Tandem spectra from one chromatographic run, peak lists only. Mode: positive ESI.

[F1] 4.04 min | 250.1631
86.9476	7
98.9467	30
100.9662	6
112.9633	9
121.0038	6
130.9764	100
136.9942	7
148.9880	61
167.0054	11
191.0055	17
209.0168	7

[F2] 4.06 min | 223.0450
98.9462	4
151.0003	5
169.0128	7
189.0022	5
190.9817	65
191.9833	7
192.9813	7
196.9556	7
207.0147	46
208.0154	10
208.9935	100
209.9950	15
210.9915	7
214.9666	5

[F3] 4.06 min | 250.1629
98.9473	29
112.9629	13
116.9609	14
130.9762	100
134.9704	5
136.9946	10
148.9894	67
155.0083	9
167.0009	13
191.0030	16
209.0114	8

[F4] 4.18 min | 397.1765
130.9764	6
133.9423	3
148.9878	8
191.0018	3
247.1075	3
311.1387	3
397.1767	100

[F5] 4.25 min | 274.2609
70.0306	4
88.0452	13
91.0241	3
98.9471	3
102.0637	4
106.0577	8
148.9911	3
155.0616	2
212.9843	3
230.2323	5
235.1544	2
256.2486	26
257.2526	2
274.2610	100

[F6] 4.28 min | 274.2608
70.0342	3
88.0440	5
91.0235	2
102.0639	8
106.0583	5
130.9763	5
148.9888	5
191.0684	3
212.2208	4
218.0921	3
230.2311	6
233.1149	3
256.2478	18
274.2604	100

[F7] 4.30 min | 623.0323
289.9316	9
331.9439	13
351.9511	10
393.9631	24
413.9711	17
415.9660	14
455.9820	21
457.9778	6
475.9900	22
477.9859	36
540.0037	94
541.0056	10
558.0150	33
623.0319	100

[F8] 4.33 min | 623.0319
289.9305	7
331.9432	13
351.9506	9
393.9634	25
413.9709	16
415.9653	14
455.9825	19
457.9783	7
475.9897	22
477.9857	39
540.0040	100
541.0067	10
558.0150	32
623.0310	97

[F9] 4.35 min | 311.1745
111.0168	7
125.0344	7
130.9759	4
148.9876	3
153.0319	26
163.0894	7
181.0285	4
181.1002	6
191.0866	21
193.0641	4
209.0986	100
210.1048	10
237.0972	20
238.0973	3

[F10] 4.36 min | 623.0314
289.9310	9
331.9437	15
351.9510	11
393.9634	28
413.9700	17
415.9660	15
455.9821	22
457.9798	7
475.9898	26
477.9851	43
540.0032	100
541.0075	11
558.0142	37
623.0314	99

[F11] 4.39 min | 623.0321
289.9313	9
331.9438	15
351.9514	10
393.9627	26
413.9704	16
415.9659	15
455.9832	22
457.9792	7
475.9899	27
477.9852	39
540.0039	97
541.0065	11
558.0152	33
623.0317	100

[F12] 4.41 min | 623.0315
289.9317	7
331.9430	16
351.9519	9
393.9639	26
413.9697	16
415.9662	15
455.9820	23
457.9771	6
475.9896	25
477.9858	38
540.0038	100
541.0062	12
558.0146	32
623.0321	94

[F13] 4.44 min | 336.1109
130.9766	6
148.9905	4
308.0791	11
336.1099	100

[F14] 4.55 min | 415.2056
91.0233	3
107.0571	14
117.0433	2
119.0592	100
120.0628	11
133.0397	3
135.0549	16

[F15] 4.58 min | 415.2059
107.0574	11
119.0591	100
120.0619	10
130.9754	6
135.0554	14
148.9913	3
252.9547	3
359.1014	3

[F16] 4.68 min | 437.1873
130.9773	8
148.9916	5
222.9494	5
235.0648	5
259.0814	6
303.1090	22
437.1866	100

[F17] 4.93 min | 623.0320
289.9306	7
331.9440	13
351.9508	8
393.9634	24
413.9708	16
415.9662	13
455.9822	20
457.9796	6
475.9890	21
477.9860	38
540.0038	92
541.0068	12
558.0146	32
623.0319	100

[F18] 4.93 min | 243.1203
98.0309	5
98.9460	100
99.9492	8
103.0264	9
116.9592	39
120.0546	22
124.0602	6
134.9724	19
139.9764	6
154.0500	13
243.1197	11

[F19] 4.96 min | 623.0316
289.9312	8
331.9434	15
351.9512	11
393.9641	25
413.9705	16
415.9662	14
455.9824	21
457.9779	7
475.9906	23
477.9849	38
540.0038	100
541.0065	10
558.0151	33
623.0315	95

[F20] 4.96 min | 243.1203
91.0247	5
98.9464	100
103.0248	6
116.9589	43
120.0544	27
124.0604	5
134.9709	13
139.9772	6
148.9875	7
152.9821	9
153.0442	13
154.0515	20
243.1196	11

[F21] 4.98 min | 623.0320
289.9305	8
331.9438	15
351.9512	10
393.9637	27
413.9706	17
415.9659	16
455.9822	22
457.9774	7
475.9902	25
477.9849	38
540.0029	97
541.0071	11
558.0145	34
623.0320	100

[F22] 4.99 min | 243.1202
70.0333	6
71.9179	8
98.9464	100
99.9490	7
102.9421	9
116.9591	46
120.0534	15
120.9509	5
124.0612	7
134.9744	8
153.0420	6
154.0516	19
172.9205	6

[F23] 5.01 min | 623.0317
289.9316	8
331.9430	14
351.9507	11
393.9633	27
413.9700	16
415.9668	14
455.9826	22
457.9784	7
475.9894	24
477.9854	38
540.0044	100
541.0066	10
558.0149	35
623.0313	92

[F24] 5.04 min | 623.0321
289.9314	8
331.9443	13
351.9512	10
393.9641	24
413.9699	16
415.9663	14
455.9826	22
457.9792	8
475.9892	24
477.9855	38
540.0046	100
541.0073	11
558.0154	35
623.0320	97

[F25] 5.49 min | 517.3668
517.3691	100

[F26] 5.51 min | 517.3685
228.9665	3
517.3688	100

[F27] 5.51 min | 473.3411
186.9776	3
251.0333	4
307.0976	9
363.1627	14
364.1669	3
473.3390	100

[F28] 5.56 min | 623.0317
269.9226	7
289.9326	9
331.9439	15
351.9514	12
393.9646	25
413.9704	15
415.9669	15
455.9822	24
475.9895	27
477.9849	41
540.0039	100
541.0051	11
558.0148	35
623.0314	99

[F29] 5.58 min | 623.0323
289.9306	9
331.9440	13
351.9508	11
393.9631	28
413.9709	17
415.9673	15
455.9816	21
457.9792	7
475.9889	25
477.9846	38
540.0040	100
541.0059	10
558.0145	33
623.0313	96

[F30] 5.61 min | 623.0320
289.9316	9
331.9436	16
351.9512	11
393.9631	25
413.9695	16
415.9663	15
455.9825	22
457.9796	7
475.9904	24
477.9855	41
540.0038	100
541.0065	10
558.0150	33
623.0316	94

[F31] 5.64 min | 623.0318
289.9308	8
331.9435	14
351.9511	11
393.9630	25
413.9713	16
415.9665	15
455.9827	25
457.9785	8
475.9902	25
477.9862	40
540.0038	100
541.0058	10
558.0146	33
623.0314	99

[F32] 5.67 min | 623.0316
289.9315	5
331.9446	11
351.9514	8
393.9641	22
413.9697	14
415.9657	14
455.9821	20
457.9755	7
475.9890	21
477.9845	35
540.0034	95
541.0062	10
558.0140	34
623.0320	100

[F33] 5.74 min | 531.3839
251.0321	5
307.1002	9
308.1055	1
363.1640	13
364.1655	2
419.2266	4
531.3847	100

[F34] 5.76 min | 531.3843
228.9646	1
251.0330	6
307.0974	11
308.1019	2
349.1770	2
363.1635	17
364.1648	2
419.2247	4
531.3832	100

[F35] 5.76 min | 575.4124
305.0410	3
307.1002	3
363.1643	9
419.2345	4
497.2812	3
519.2587	36
520.2636	7
567.2747	4
567.3207	3
573.2613	3
575.4099	100

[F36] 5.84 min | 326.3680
186.2043	25
187.2091	5
326.3675	100

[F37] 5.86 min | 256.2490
83.0532	4
88.0459	9
102.0628	12
116.0782	6
130.0969	3
256.2483	100

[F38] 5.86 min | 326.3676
104.9631	5
186.2011	31
326.3669	100

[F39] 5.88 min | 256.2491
88.0460	16
102.0635	9
104.9628	5
256.2483	100

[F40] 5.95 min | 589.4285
304.2497	5
305.2515	4
310.2999	4
519.2606	32
520.2687	10
521.2695	3
558.0222	3
587.3654	3
587.5615	5
589.4273	100

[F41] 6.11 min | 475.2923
90.9480	7
104.9631	9
128.9268	5
172.9596	6
251.0323	100
252.0370	19
307.0995	80
308.1042	16
363.1625	72
364.1658	17
419.2267	7
473.3347	5

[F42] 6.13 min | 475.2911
104.9652	20
128.9270	5
147.0941	6
172.9566	5
251.0335	100
252.0355	13
307.0966	75
308.0992	11
363.1633	63
364.1685	16
473.3503	5

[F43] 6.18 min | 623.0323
289.9299	8
331.9433	13
351.9508	8
393.9635	25
413.9706	14
415.9668	14
455.9842	22
457.9803	7
475.9899	24
477.9855	40
540.0036	100
541.0084	10
558.0153	33
623.0316	97

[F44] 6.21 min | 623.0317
289.9313	9
331.9438	13
351.9513	10
393.9637	29
413.9699	20
415.9646	16
455.9822	22
457.9789	8
475.9908	24
477.9861	40
540.0040	100
541.0060	14
558.0170	34
623.0316	91

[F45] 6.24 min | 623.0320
289.9315	9
331.9435	14
351.9499	9
393.9636	23
413.9706	17
415.9655	15
455.9827	19
457.9794	6
475.9909	23
477.9857	40
540.0035	90
541.0056	11
558.0158	35
623.0316	100

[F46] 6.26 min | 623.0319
289.9316	9
331.9445	15
351.9507	8
393.9623	25
413.9711	16
415.9663	16
455.9826	20
457.9776	8
475.9897	23
477.9850	37
540.0035	100
541.0051	11
558.0145	34
623.0315	97

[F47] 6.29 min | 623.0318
289.9307	11
331.9435	15
351.9518	10
373.9584	7
393.9633	26
413.9704	13
415.9661	13
455.9816	18
475.9890	23
477.9857	38
540.0036	100
541.0054	10
558.0146	32
623.0309	87

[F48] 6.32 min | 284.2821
71.0544	4
83.0536	6
88.0449	11
97.0714	5
102.0636	8
284.2816	100

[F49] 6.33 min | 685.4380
188.9466	5
685.4374	100

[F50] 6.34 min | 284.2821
69.0355	3
71.0517	4
81.0398	4
97.0344	4
102.0633	11
116.0798	4
135.0912	4
149.1096	4
172.1485	4
284.2820	100

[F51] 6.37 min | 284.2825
83.0558	5
88.0447	5
102.0613	12
121.0749	6
284.2823	100

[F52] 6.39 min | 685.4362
64.9447	5
685.4351	100

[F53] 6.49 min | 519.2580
90.9484	2
184.8698	6
519.2582	100

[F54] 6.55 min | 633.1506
184.8731	5
214.9492	5
299.0532	2
355.0576	3
357.0573	3
633.1504	100

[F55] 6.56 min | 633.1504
104.9632	2
184.8681	5
185.8679	2
200.9337	2
214.9501	6
223.0462	4
242.8300	2
300.0525	2
301.0514	2
329.2354	2
355.0610	3
357.0561	3
631.4424	2
633.1506	100

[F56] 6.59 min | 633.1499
64.9458	3
184.8689	4
214.9499	3
223.0449	4
225.0284	2
285.9975	2
299.0570	4
329.2341	23
330.2399	3
355.0586	3
356.0692	5
357.0592	5
631.4831	3
633.1506	100

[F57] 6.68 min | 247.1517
66.0028	2
83.0284	4
107.0324	12
120.0539	5
124.0611	100
125.0657	8
148.0630	21
149.0641	4
154.0517	3
165.0909	11

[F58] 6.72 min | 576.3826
104.9645	3
184.8680	8
200.9356	3
235.9772	3
254.9666	3
284.8124	3
413.2716	3
495.3004	4
519.2565	6
573.4518	4
573.5263	3
574.4453	3
576.3832	100

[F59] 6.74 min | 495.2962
184.8710	4
413.2625	5
414.2627	1
493.2191	2
493.2929	1
495.2955	100

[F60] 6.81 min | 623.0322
331.9430	13
333.9384	6
351.9506	8
393.9648	22
413.9709	14
415.9641	14
455.9826	19
457.9788	8
475.9905	25
477.9849	40
540.0031	100
541.0086	13
558.0177	30
623.0312	98

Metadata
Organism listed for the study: Skin microbe isolates
Instrument: impact HD
This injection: medium: TSB; material: culture extract of skin isolate; setting: human skin isolate; extract: SPE HLB, 100% MeOH elution
Data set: Human Skin Microbiome Isolates
